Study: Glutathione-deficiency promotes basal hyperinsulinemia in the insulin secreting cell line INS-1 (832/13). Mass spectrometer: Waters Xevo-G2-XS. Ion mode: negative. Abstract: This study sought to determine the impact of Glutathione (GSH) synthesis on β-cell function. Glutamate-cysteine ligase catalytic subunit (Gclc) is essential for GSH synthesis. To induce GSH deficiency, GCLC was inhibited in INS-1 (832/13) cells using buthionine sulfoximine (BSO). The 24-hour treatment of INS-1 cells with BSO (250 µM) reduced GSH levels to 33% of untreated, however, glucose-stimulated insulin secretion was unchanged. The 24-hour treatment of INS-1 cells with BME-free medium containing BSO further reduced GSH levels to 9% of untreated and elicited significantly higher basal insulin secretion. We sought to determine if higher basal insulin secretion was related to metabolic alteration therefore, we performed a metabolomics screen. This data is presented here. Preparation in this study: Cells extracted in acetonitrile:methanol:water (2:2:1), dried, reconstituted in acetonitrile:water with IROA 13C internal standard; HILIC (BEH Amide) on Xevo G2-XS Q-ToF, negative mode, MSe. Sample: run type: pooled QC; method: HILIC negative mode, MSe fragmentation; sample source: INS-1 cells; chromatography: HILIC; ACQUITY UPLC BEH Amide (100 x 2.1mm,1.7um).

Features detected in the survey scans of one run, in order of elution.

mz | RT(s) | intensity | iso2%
217.004 | 494 | 1.2e4 | -
274.883 | 494 | 3.1e3 | -
293.888 | 494 | 2.2e3 | -
236.907 | 496 | 5.1e3 | -
147.029 | 497 | 2.8e3 | -
258.951 | 498 | 3.4e3 | -
296.875 | 498 | 2.6e3 | -
477.188 | 499 | 8.5e3 | -
309.101 | 499 | 6.6e3 | -
545.217 | 499 | 3.1e3 | -
304.062 | 499 | 2.5e3 | -
314.884 | 499 | 2.4e3 | -
476.192 | 499 | 2.3e3 | -
252.924 | 500 | 6.9e3 | -
372.858 | 500 | 6.1e3 | -
235.913 | 500 | 4.3e3 | -
234.914 | 501 | 4.4e4 | -
174.950 | 501 | 2.9e4 | -
294.879 | 501 | 1.3e4 | -
207.012 | 501 | 2.6e3 | -
390.867 | 501 | 2.2e3 | -
312.890 | 502 | 1.0e4 | -
276.869 | 502 | 3.1e3 | -
186.038 | 502 | 2.8e3 | -
315.094 | 502 | 2.8e3 | -
285.016 | 502 | 2.5e3 | -
346.973 | 503 | 3.9e3 | -
283.263 | 503 | 2.2e3 | -
134.865 | 505 | 1.5e4 | -
132.865 | 505 | 1.4e4 | -
343.994 | 507 | 6.6e3 | -
266.087 | 507 | 5.1e3 | -
115.002 | 507 | 2.8e3 | -
207.010 | 507 | 2.2e3 | -
266.084 | 508 | 4.7e3 | -
338.892 | 508 | 4.2e3 | -
258.922 | 508 | 3.5e3 | -
218.067 | 508 | 3.3e3 | -
186.042 | 508 | 2.7e3 | -
239.087 | 508 | 2.6e3 | -
